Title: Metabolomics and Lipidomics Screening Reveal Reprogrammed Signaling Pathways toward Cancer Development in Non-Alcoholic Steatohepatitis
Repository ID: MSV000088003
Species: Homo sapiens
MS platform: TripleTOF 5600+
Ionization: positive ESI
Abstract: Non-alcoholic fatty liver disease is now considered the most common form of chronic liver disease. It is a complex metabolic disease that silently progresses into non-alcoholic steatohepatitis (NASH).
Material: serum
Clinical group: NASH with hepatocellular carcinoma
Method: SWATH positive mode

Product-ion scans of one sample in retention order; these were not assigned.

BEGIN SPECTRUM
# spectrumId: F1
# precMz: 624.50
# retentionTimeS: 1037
MZ;Int.
616.1779;100
617.1804;38
608.3149;11
618.1812;11
557.1619;9
610.1887;9
614.1778;8
534.2938;6
355.0718;6
611.1829;5
615.1887;5
558.1636;5
619.3815;5
609.3138;5
612.1771;3
605.3671;3
221.0834;2
619.1827;2
620.3896;2
END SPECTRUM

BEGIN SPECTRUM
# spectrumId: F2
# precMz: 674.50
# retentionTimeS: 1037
MZ;Int.
616.1802;100
617.1849;46
654.1315;31
618.1771;13
655.1348;12
663.4142;10
614.1801;9
672.1517;8
610.1463;8
534.2998;8
227.2010;6
638.1682;6
657.3456;6
615.1809;5
664.4115;5
535.3221;5
669.4605;4
661.1689;4
652.1447;4
619.1835;4
429.0886;4
536.2967;4
END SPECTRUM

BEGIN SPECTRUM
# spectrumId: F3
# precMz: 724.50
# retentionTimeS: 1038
MZ;Int.
703.5724;100
184.0736;72
704.5831;65
616.1734;58
655.1378;50
719.4669;39
701.1318;35
611.1515;30
707.4432;29
702.1433;28
534.2985;24
682.4509;23
708.4254;20
656.1379;20
717.3757;19
227.2020;18
673.1474;16
722.4928;16
709.1147;16
672.1415;15
654.1410;15
708.9474;13
END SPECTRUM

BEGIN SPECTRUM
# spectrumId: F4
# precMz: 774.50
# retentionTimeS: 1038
MZ;Int.
753.4784;100
617.1755;63
616.1782;61
759.2167;57
534.2965;55
758.2188;49
760.2273;48
768.4701;46
767.4547;43
751.4503;40
755.4407;35
763.4851;35
756.5496;33
762.4974;32
763.3505;31
761.1516;30
767.5319;28
535.3008;26
764.4987;25
757.3758;24
751.6165;24
772.3694;23
END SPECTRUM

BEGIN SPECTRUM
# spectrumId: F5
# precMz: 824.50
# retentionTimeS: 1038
MZ;Int.
534.2922;100
818.3572;68
616.1750;54
807.5414;53
806.5715;40
518.3152;39
535.2960;35
818.5025;34
819.3749;30
820.5088;24
816.5294;24
808.5240;23
617.1801;22
812.5000;21
808.0212;20
806.4330;19
815.3635;18
814.6901;17
804.5646;17
812.0106;16
813.4659;15
519.3318;13
END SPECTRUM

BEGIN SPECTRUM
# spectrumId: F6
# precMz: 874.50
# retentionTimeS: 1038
MZ;Int.
534.2951;100
616.1762;96
852.5186;42
861.4595;32
869.4709;32
535.3056;27
617.1708;26
868.4684;24
853.5823;23
860.5568;21
584.3094;21
857.5313;21
855.5235;20
618.1838;20
870.5773;20
861.6428;19
603.5384;18
860.3972;18
863.4352;18
872.5172;17
851.5305;17
862.5321;16
END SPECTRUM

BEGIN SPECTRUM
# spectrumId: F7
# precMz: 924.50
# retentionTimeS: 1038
MZ;Int.
616.1678;100
534.2913;86
916.3574;51
918.4842;48
617.1900;38
903.4073;33
902.4536;33
535.2968;33
922.5493;33
907.4399;31
921.9971;30
911.6461;29
919.4742;29
901.5479;29
904.3386;28
518.3265;26
917.5723;25
304.3007;25
654.1213;24
916.5446;24
922.6938;24
907.4083;24
END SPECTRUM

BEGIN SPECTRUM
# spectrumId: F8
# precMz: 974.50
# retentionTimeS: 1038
MZ;Int.
534.2997;100
616.1800;41
617.1832;32
535.2992;28
518.3260;26
963.4969;26
950.6246;25
962.1501;23
957.4370;21
958.4944;21
918.1900;19
536.3101;18
654.1314;18
964.3539;18
966.3193;18
952.5894;17
961.5382;16
966.6425;16
953.5673;16
967.5105;16
470.5707;15
965.5121;15
END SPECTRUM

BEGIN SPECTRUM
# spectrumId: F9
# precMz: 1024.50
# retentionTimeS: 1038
MZ;Int.
616.1747;100
534.2926;75
617.1787;44
1014.5294;33
1013.4937;28
1018.5221;22
518.3158;21
1019.3990;20
1007.5221;20
1009.4841;20
1006.6453;20
1012.4676;18
1015.4744;18
1005.5260;18
535.2925;17
614.1943;16
1003.3654;15
1001.4318;15
1012.6347;13
1016.7079;13
1004.2606;13
536.2944;12
END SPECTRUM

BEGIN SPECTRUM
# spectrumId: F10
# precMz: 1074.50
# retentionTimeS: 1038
MZ;Int.
534.2930;100
1053.5879;35
617.1892;30
535.3062;27
1065.3269;25
616.1679;25
1062.5605;21
1068.5651;20
1067.5497;20
608.3200;18
942.1727;17
1072.4763;16
1071.6465;16
1057.3400;16
1054.5682;16
1051.6006;16
1069.3962;15
1067.4390;15
1054.4490;15
1062.4756;14
1068.6666;12
1065.6586;12
END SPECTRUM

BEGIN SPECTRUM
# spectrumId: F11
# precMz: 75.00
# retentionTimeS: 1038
MZ;Int.
59.0486;100
69.0435;16
53.0016;10
58.0632;9
60.0448;9
61.0300;7
60.0796;6
55.0533;4
53.0356;2
51.0208;2
56.0478;2
73.0653;2
END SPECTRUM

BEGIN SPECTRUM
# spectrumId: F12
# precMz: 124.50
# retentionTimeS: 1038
MZ;Int.
118.0843;100
58.0642;52
59.0473;27
73.0625;21
59.0709;19
121.0268;16
122.0985;15
65.0372;13
77.0382;11
72.0798;11
93.0512;11
121.0858;8
81.0667;8
79.0538;8
107.0717;7
91.0527;7
114.0887;7
55.0530;7
108.0717;6
57.0681;6
89.0579;6
80.0505;6
END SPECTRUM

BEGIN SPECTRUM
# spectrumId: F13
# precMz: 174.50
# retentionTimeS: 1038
MZ;Int.
158.1543;100
149.0241;75
135.0443;51
135.1028;28
162.1123;21
73.0661;20
143.0840;19
107.0484;18
163.1248;17
133.0653;17
81.0688;15
105.0718;15
170.0981;14
151.1107;14
57.0709;14
91.0547;14
103.0520;13
163.0401;13
158.0966;13
115.0544;12
152.1456;11
171.1474;11
END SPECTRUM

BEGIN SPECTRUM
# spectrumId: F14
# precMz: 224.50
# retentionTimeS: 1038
MZ;Int.
205.1569;100
149.0236;93
93.0680;42
220.1825;41
221.1849;30
177.0549;29
159.0631;26
91.0524;26
57.0699;26
73.0628;26
165.0557;24
79.0548;24
222.1104;23
145.1017;22
219.1674;21
77.0358;21
117.0714;21
69.0692;20
95.0839;20
129.0681;19
55.0541;18
203.1487;17
END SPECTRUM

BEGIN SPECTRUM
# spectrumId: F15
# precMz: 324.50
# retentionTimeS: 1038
MZ;Int.
304.2986;100
305.3026;38
212.2362;26
91.0548;19
58.0652;6
306.3044;5
213.2376;4
293.2090;3
92.0579;2
END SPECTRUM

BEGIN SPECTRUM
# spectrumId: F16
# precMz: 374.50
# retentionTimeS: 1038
MZ;Int.
296.2959;100
85.0284;97
149.0248;67
339.2544;41
355.0699;41
351.2044;30
367.1915;28
365.2884;27
135.1156;24
341.2410;24
266.9967;24
277.2226;22
365.2163;21
361.1814;21
354.1997;20
371.1000;20
366.2676;20
340.2632;20
371.2384;20
129.0568;19
355.2642;19
363.1790;18
END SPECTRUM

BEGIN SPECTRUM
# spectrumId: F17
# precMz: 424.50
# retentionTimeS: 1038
MZ;Int.
397.3094;100
105.0701;82
405.1492;74
415.3233;57
407.1454;46
398.3185;27
147.0793;26
422.3285;23
409.3087;23
408.3244;22
412.2565;20
400.3426;19
277.2140;17
406.2818;16
133.0971;16
159.1171;16
421.3222;15
406.1486;15
403.1966;15
421.2461;15
179.1090;14
411.2453;14
END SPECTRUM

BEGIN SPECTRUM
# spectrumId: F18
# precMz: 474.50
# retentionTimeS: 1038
MZ;Int.
184.0717;100
185.0741;9
124.9979;3
341.0189;3
445.1189;2
313.2706;2
86.0952;2
END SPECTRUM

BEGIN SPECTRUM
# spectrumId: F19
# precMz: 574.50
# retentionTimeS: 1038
MZ;Int.
570.3519;100
571.3558;37
558.2894;28
184.0728;23
559.2938;14
552.3418;11
572.3574;10
569.3266;8
499.2213;8
104.1051;7
563.3184;7
555.2385;7
560.2994;6
553.3471;6
537.4001;6
568.3210;6
561.3198;5
525.2367;5
554.4010;5
339.2823;4
551.3019;4
550.6208;4
END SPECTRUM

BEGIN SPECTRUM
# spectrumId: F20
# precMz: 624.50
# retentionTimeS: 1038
MZ;Int.
616.1785;100
617.1810;43
608.3141;11
618.1832;11
614.1788;9
557.1595;9
610.1833;9
355.0716;8
611.1861;7
619.3793;5
534.2968;4
609.3203;4
615.1733;4
558.1668;3
612.1844;3
619.1834;3
281.0540;2
356.0714;2
221.0827;2
601.3755;2
613.1958;2
END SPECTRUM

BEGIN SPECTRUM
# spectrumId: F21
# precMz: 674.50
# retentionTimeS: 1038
MZ;Int.
616.1768;100
617.1828;45
654.1288;32
655.1377;12
618.1846;12
534.2906;12
614.1801;9
672.1443;8
663.3944;7
227.2016;7
638.1536;7
610.1445;7
429.0917;6
665.4146;5
557.1654;5
615.1873;5
661.1713;4
657.3461;4
671.2817;4
667.2122;4
341.0191;4
651.3869;4
END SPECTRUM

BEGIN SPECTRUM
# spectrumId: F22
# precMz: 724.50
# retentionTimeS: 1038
MZ;Int.
703.5709;100
184.0721;62
655.1294;50
704.5714;39
656.1267;39
616.1692;35
708.4316;33
707.4220;30
534.2863;24
705.5615;22
701.1425;22
719.4584;21
227.1970;19
618.1671;17
673.1329;15
720.4303;14
692.0673;14
715.3312;13
709.4056;13
304.2976;13
702.1460;13
617.1678;13
END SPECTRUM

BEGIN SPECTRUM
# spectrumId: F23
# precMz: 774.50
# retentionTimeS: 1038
MZ;Int.
753.4660;100
616.1687;84
767.4487;51
756.5490;51
534.2934;51
759.2168;51
758.2197;49
760.2232;44
755.4741;43
608.2958;41
757.3441;39
767.3242;36
763.4939;36
754.4699;36
184.0723;36
617.1721;35
751.4663;33
767.5128;32
769.4397;30
768.4720;27
771.3836;27
770.4706;24
END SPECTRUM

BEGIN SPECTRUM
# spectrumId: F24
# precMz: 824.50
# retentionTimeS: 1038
MZ;Int.
534.2903;100
616.1743;87
806.5814;80
818.3622;78
808.4968;69
819.3591;66
807.5551;61
801.4787;39
518.3210;36
815.5093;33
813.5126;33
820.3463;30
806.5253;30
803.4232;30
807.4269;28
810.4496;28
184.0710;26
535.3041;25
819.5053;23
783.3195;22
536.2925;22
810.5252;22
END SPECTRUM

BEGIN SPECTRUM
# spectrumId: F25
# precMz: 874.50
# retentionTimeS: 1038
MZ;Int.
616.1797;100
534.2980;71
617.1877;35
861.5433;31
857.4977;25
535.3032;25
808.4665;22
868.4875;21
853.4868;21
854.4716;20
870.5644;19
867.6361;19
852.6343;19
852.7797;17
863.5205;16
750.0632;15
603.5400;14
866.4403;14
855.4066;14
839.4763;14
579.5278;13
871.5163;13
END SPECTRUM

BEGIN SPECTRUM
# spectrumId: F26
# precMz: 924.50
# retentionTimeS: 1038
MZ;Int.
534.2963;100
616.1675;95
906.5604;44
617.1693;41
909.3221;37
907.4323;35
915.4426;31
917.5210;30
903.5034;28
535.3017;27
694.3533;26
921.9710;26
901.4328;23
654.1286;22
921.5958;22
610.1630;21
904.4380;21
903.3800;21
518.3317;21
906.2781;20
810.2859;20
906.0120;20
END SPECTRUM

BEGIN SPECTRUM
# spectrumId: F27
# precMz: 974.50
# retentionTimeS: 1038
MZ;Int.
534.2886;100
963.4789;39
616.1739;36
966.2807;35
518.3213;29
617.1895;27
951.6063;21
535.3071;19
959.5406;18
962.6404;16
962.5177;15
965.5529;15
964.2804;14
956.7110;14
969.0613;14
965.3282;14
965.4982;14
959.9651;14
954.5845;14
969.5230;13
968.0812;12
951.4035;12
END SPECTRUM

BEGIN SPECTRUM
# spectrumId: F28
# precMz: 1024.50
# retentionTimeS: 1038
MZ;Int.
534.2886;100
616.1729;96
1000.9858;46
617.1722;36
1008.6693;33
1016.6167;28
1011.5230;28
1014.6462;28
1018.5336;26
592.3129;21
1010.5767;21
1004.4594;21
1005.5932;21
535.2983;20
1017.4091;20
1018.0589;19
1003.5947;19
1008.0623;19
1008.4235;19
1007.5467;19
1001.9512;18
888.2045;17
END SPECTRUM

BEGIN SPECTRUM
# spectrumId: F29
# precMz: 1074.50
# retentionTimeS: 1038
MZ;Int.
534.2986;100
1052.5662;84
1057.9208;78
1051.5066;74
616.1722;71
1059.4039;59
1056.2809;59
1059.5980;59
1054.3396;59
617.1953;58
1050.5114;56
1056.5474;54
1068.6024;52
1058.4390;47
1072.7976;44
1055.4899;44
1062.8409;40
1061.5697;39
1070.6730;39
1068.2555;39
1066.7513;39
1065.3588;39
END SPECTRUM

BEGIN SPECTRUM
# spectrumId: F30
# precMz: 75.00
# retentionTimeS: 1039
MZ;Int.
59.0514;100
69.0450;17
61.0314;14
53.0045;13
60.0815;8
50.0131;7
51.0247;7
53.0390;7
58.0289;6
60.0466;6
58.0642;4
59.5330;3
70.0662;3
62.9295;3
END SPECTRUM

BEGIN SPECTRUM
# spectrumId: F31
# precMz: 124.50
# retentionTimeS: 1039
MZ;Int.
118.0858;100
58.0656;54
59.0494;23
59.0723;21
65.0394;19
73.0652;18
122.0960;14
121.0281;13
72.0825;11
114.0902;11
93.0563;11
115.0554;10
77.0392;9
100.0734;9
119.0897;7
55.0565;7
121.0853;7
91.0557;6
67.0533;6
95.0566;5
94.0623;5
93.0336;5
END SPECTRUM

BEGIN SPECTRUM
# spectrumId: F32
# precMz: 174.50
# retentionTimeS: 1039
MZ;Int.
158.1547;100
149.0238;96
133.0628;42
135.0432;35
73.0640;27
163.0401;27
163.1255;27
150.0275;27
135.1050;24
156.0833;22
91.0522;21
171.1498;20
102.0916;20
152.0662;19
152.1428;19
81.0699;19
89.0601;18
139.1111;18
107.0864;17
162.1126;17
143.0739;16
153.1478;15
END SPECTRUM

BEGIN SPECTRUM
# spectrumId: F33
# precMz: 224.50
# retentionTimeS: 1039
MZ;Int.
149.0232;100
205.1569;93
159.0656;40
219.1735;39
177.1239;36
93.0686;30
129.0649;28
165.0544;28
220.1791;28
217.1024;27
155.0716;25
177.0540;25
91.0539;25
119.0844;25
133.0948;23
57.0703;21
210.1750;20
209.1521;20
135.0787;20
207.1601;20
121.0278;20
209.0931;20
END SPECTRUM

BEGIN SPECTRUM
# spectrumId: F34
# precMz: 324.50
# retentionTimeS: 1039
MZ;Int.
304.2986;100
305.3027;33
212.2366;23
91.0546;16
306.3037;5
213.2392;4
58.0656;4
293.2101;3
314.3379;3
277.2196;2
END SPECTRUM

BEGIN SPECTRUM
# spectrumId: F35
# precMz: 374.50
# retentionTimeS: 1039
MZ;Int.
85.0287;100
296.2926;69
149.0217;50
339.2521;31
351.2003;25
105.0711;20
297.2979;18
129.0554;18
355.0711;17
112.8956;16
365.2792;14
367.1918;14
367.2441;14
340.2548;12
135.1170;12
60.0803;11
369.2441;11
366.2547;11
147.1191;10
371.0957;10
95.0852;10
283.1770;10
END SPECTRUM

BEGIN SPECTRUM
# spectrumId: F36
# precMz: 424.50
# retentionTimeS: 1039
MZ;Int.
405.1490;100
397.3102;65
415.3176;64
105.0700;41
407.1435;38
400.3342;29
406.1534;24
403.2369;23
422.3228;21
416.3287;20
421.2344;19
147.0795;17
412.2649;16
398.3089;15
277.2173;13
159.1173;13
297.2994;13
179.1080;13
185.1206;12
221.0888;12
408.1508;12
379.2946;10
END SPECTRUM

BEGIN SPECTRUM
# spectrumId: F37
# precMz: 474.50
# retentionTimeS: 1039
MZ;Int.
184.0723;100
185.0763;8
341.0177;3
124.9987;3
445.1164;2
END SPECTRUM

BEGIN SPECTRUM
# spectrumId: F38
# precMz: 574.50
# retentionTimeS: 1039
MZ;Int.
570.3563;100
571.3627;50
184.0731;25
558.2939;23
552.3432;10
572.3636;9
569.3216;8
559.2889;8
553.3303;6
560.3066;6
283.1739;6
104.1070;6
499.2221;5
563.2865;5
567.3016;5
537.4025;5
562.3398;5
554.4313;5
568.3394;5
563.3394;4
561.3112;4
557.2632;4
END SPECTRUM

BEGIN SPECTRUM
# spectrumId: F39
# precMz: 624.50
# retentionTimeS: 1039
MZ;Int.
617.1794;100
616.1774;99
618.1807;14
608.3149;12
610.1841;9
557.1630;9
614.1807;9
355.0670;7
611.1852;5
612.1743;5
609.3129;4
619.3773;4
620.3825;3
615.1908;3
558.1666;3
534.2954;3
549.2441;2
621.4038;2
356.0706;2
619.1921;2
603.3105;2
613.1855;2
END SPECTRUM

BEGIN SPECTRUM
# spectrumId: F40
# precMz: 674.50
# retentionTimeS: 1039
MZ;Int.
616.1757;100
617.1754;43
654.1329;28
672.1426;10
655.1375;9
663.4091;9
610.1373;9
227.1994;7
618.1790;6
614.1838;6
534.2917;6
651.3481;5
638.1597;5
615.1748;5
665.3984;4
656.1552;4
619.1798;4
661.1678;4
429.0823;4
652.1266;4
557.1533;4
668.4002;4
END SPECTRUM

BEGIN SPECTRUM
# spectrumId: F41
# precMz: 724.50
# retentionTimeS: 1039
MZ;Int.
703.5677;100
184.0716;75
655.1297;57
704.5693;49
616.1705;29
701.1419;26
719.4715;25
707.4296;25
534.2866;23
708.4234;23
705.5862;22
656.1329;22
701.3560;21
720.4746;19
721.2858;17
717.3663;15
654.1083;15
617.1710;15
715.5066;15
705.4153;14
692.0950;14
677.1301;14
END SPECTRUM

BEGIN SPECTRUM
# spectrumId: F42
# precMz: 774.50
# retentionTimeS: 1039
MZ;Int.
753.4709;100
616.1746;76
767.4528;61
751.4492;53
534.2953;53
756.5489;49
617.1763;45
759.2083;40
764.0037;39
754.4803;39
758.2292;37
758.4312;34
770.4735;33
755.5026;32
752.4573;31
763.4651;29
765.4044;29
184.0706;29
763.5210;28
751.5375;27
764.4449;27
760.4344;26
END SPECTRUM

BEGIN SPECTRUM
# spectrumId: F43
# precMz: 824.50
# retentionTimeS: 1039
MZ;Int.
534.2963;100
806.5653;88
818.3564;83
616.1722;74
816.5228;52
808.4768;45
809.4843;35
807.5447;35
518.3139;34
818.4627;34
806.4439;34
819.3885;30
617.1873;29
807.9927;28
580.4836;27
800.5357;26
819.5372;26
804.9102;24
803.4598;24
820.3602;21
812.5259;21
812.9609;21
END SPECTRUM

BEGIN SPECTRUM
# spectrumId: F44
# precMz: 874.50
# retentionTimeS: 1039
MZ;Int.
616.1752;100
534.2960;64
617.1765;44
855.5432;27
871.5242;27
860.5206;25
864.4555;23
518.3277;19
859.4297;19
603.5295;18
614.1749;18
862.5671;17
851.5256;17
575.5156;15
852.5475;15
535.2932;15
861.5509;15
551.4844;15
676.3832;14
870.4072;14
863.3719;14
851.4411;14
END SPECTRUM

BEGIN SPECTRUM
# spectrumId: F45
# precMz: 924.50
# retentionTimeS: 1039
MZ;Int.
616.1743;100
534.2916;83
617.1851;44
907.2672;40
915.5041;37
902.5539;33
535.2995;32
921.9876;30
908.6204;29
919.6484;29
916.5104;27
828.2717;27
862.3887;26
920.5308;25
919.0545;25
917.4655;25
692.3737;24
911.3417;24
909.4803;23
910.2322;23
910.5710;22
618.1747;21
END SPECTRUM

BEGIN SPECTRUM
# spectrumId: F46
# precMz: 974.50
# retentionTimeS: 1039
MZ;Int.
534.2917;100
616.1738;70
916.1656;50
955.1973;49
617.1799;45
964.4966;36
968.3976;35
518.3209;33
966.2991;32
964.3160;32
959.5223;32
535.3003;31
618.4576;31
965.5768;29
960.4652;29
960.8360;29
962.1442;28
963.4543;26
972.5441;26
953.5134;26
965.3740;26
958.1737;26
END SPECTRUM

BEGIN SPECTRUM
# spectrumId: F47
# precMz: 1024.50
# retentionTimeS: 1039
MZ;Int.
616.1779;100
534.2973;58
617.1783;33
535.3006;24
1008.5695;24
1010.3009;22
1016.5013;21
1005.6022;21
1005.4368;21
1004.6016;20
1015.6058;18
1014.4213;17
1007.5870;17
1000.5532;17
1013.7978;17
518.3208;14
1011.4260;14
1007.3917;14
960.1498;14
1014.5338;13
1011.1584;13
1003.3911;13
END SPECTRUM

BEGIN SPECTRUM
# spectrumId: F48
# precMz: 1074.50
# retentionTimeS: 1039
MZ;Int.
534.3026;100
616.1827;50
1070.4849;44
1051.4608;43
1056.6309;35
1052.5433;35
1064.4049;33
1066.5253;33
1057.5775;32
1064.9025;29
1058.8853;28
1069.7183;28
535.3059;27
1064.6075;25
1059.3198;23
1057.1376;23
1071.4738;22
1054.6897;21
1015.8116;20
1055.4705;20
617.1647;20
1063.5222;19
END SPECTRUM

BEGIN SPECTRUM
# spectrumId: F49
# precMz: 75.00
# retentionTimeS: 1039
MZ;Int.
59.0499;100
69.0462;23
61.0417;10
53.0024;10
53.0397;8
60.0662;7
58.0604;5
67.0569;4
65.0387;4
55.0569;3
70.0412;3
60.0813;3
51.0220;2
70.0645;2
END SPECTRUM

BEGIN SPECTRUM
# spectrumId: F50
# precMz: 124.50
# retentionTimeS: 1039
MZ;Int.
118.0872;100
58.0660;86
59.0494;40
73.0648;20
122.0996;19
72.0824;17
65.0403;16
121.0312;16
114.0943;14
119.0911;13
59.0734;12
108.0791;11
79.0558;10
77.0382;10
100.0751;9
91.0544;9
107.0730;8
58.0302;8
93.0338;8
120.0829;7
115.0598;7
55.0543;7
END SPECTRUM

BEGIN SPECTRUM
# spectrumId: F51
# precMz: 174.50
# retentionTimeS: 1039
MZ;Int.
158.1527;100
149.0235;71
135.0426;48
135.1010;30
107.0483;27
158.0911;22
73.0643;20
162.1167;20
105.0695;19
89.0607;17
151.1099;16
150.0279;15
102.0893;15
130.0621;14
133.0644;14
59.0479;14
149.1052;14
136.0473;14
93.0635;13
69.0699;13
129.0697;12
172.1504;12
END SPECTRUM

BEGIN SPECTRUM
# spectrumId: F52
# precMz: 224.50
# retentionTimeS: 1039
MZ;Int.
205.1582;100
149.0226;57
220.1824;27
219.1813;25
159.0658;23
93.0698;22
207.1578;21
165.0529;20
91.0530;19
214.0907;15
206.1684;15
77.0380;14
177.0563;13
145.1012;13
204.0707;13
177.1261;13
151.1341;13
217.1085;12
211.1667;12
129.0666;11
141.0004;11
157.0980;11
END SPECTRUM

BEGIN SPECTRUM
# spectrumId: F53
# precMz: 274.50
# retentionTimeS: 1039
MZ;Int.
149.0233;100
256.2994;13
150.0277;13
205.0858;9
223.1329;5
121.0277;4
270.2778;3
201.0500;3
270.3128;3
149.1232;2
270.1493;2
57.0706;2
271.2996;2
END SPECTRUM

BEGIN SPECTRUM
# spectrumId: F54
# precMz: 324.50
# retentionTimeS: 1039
MZ;Int.
304.3003;100
305.3045;36
212.2373;25
91.0528;19
58.0639;6
306.3026;5
213.2406;4
295.2241;3
293.2081;3
314.3463;3
92.0564;3
277.2147;3
END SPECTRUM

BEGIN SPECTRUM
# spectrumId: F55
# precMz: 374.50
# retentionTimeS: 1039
MZ;Int.
85.0270;100
296.2942;82
149.0208;37
351.2009;31
339.2495;30
367.1862;29
369.1695;26
365.2919;25
359.2139;23
105.0689;22
129.0540;21
355.0696;19
367.2381;18
352.2115;17
297.2986;17
145.0990;14
361.2974;14
349.2624;14
327.2518;14
135.1121;13
259.1956;13
366.2308;12
END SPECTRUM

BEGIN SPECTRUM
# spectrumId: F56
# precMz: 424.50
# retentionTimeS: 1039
MZ;Int.
405.1433;100
397.3065;61
105.0687;53
415.3194;45
407.1378;39
147.0769;24
400.3313;24
388.2469;23
406.1482;23
421.2395;16
179.1054;14
121.0641;14
391.2805;14
398.3185;14
416.3195;13
277.2122;13
419.3285;12
413.2456;12
355.2641;12
406.2769;12
297.2906;11
403.1991;11
END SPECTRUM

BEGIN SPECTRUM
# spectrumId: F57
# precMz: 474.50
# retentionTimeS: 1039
MZ;Int.
184.0725;100
185.0762;19
341.0200;5
445.1173;5
313.2746;4
429.0923;3
124.9986;2
467.1818;2
471.2720;2
86.0950;2
END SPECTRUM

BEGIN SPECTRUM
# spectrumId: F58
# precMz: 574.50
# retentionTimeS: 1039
MZ;Int.
570.3585;100
571.3607;41
184.0740;28
558.2942;19
569.3303;12
552.3350;12
568.3492;10
559.3051;10
572.3602;9
553.3267;7
561.3286;6
560.3093;6
543.2300;6
339.2930;6
563.3291;5
499.2194;5
104.1063;5
559.3864;5
557.2997;5
554.3408;5
227.2027;5
567.2810;4
END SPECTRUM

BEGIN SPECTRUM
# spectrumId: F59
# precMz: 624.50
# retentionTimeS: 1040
MZ;Int.
616.1761;100
617.1799;45
557.1664;12
618.1810;11
608.3101;10
610.1813;9
614.1802;8
355.0692;7
611.1826;6
558.1666;5
612.1715;4
619.3970;4
609.3102;4
534.2910;3
619.1729;3
615.1824;3
227.1998;3
356.0688;2
221.0850;2
549.2322;2
END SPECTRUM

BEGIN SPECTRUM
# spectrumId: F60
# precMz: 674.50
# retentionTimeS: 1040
MZ;Int.
616.1753;100
617.1815;47
654.1292;28
655.1296;14
610.1473;10
663.4019;10
614.1737;8
618.1765;8
672.1514;8
534.2906;7
638.1512;6
227.2007;6
654.4045;6
429.0891;6
651.4230;6
661.1774;5
557.1628;5
652.3583;5
611.1461;4
653.4084;4
671.3951;4
664.4599;4
END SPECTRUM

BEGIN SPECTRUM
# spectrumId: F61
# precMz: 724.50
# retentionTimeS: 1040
MZ;Int.
703.5750;100
184.0733;60
655.1305;50
704.5820;41
701.1347;34
616.1816;23
227.2011;21
656.1322;20
717.5175;16
702.1377;15
707.4357;15
719.4708;14
713.3318;12
710.3805;12
705.5969;12
703.4155;12
702.3420;12
719.9685;11
718.5089;10
720.2727;10
673.1556;10
718.3943;10
END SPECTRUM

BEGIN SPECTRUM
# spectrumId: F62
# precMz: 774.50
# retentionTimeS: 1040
MZ;Int.
753.4769;100
754.4963;66
767.4746;66
616.1785;65
768.4826;50
758.2209;44
760.2133;42
759.2264;38
764.5087;33
763.4972;27
617.1801;26
184.0736;26
534.2949;26
756.5652;25
774.4925;23
755.4838;22
227.2040;22
762.5306;22
751.4830;22
769.4839;21
766.4921;21
579.5359;20
END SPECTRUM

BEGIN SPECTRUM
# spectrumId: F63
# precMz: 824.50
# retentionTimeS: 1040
MZ;Int.
818.3626;100
534.2972;81
819.3730;61
806.5704;60
616.1828;53
807.5562;52
822.4852;45
535.3051;37
814.5026;35
816.4698;34
808.5237;26
820.3635;26
518.3281;25
818.5078;24
803.4987;24
766.0457;24
811.5230;22
813.5931;22
617.1806;22
802.3066;21
804.5272;20
807.4866;19
END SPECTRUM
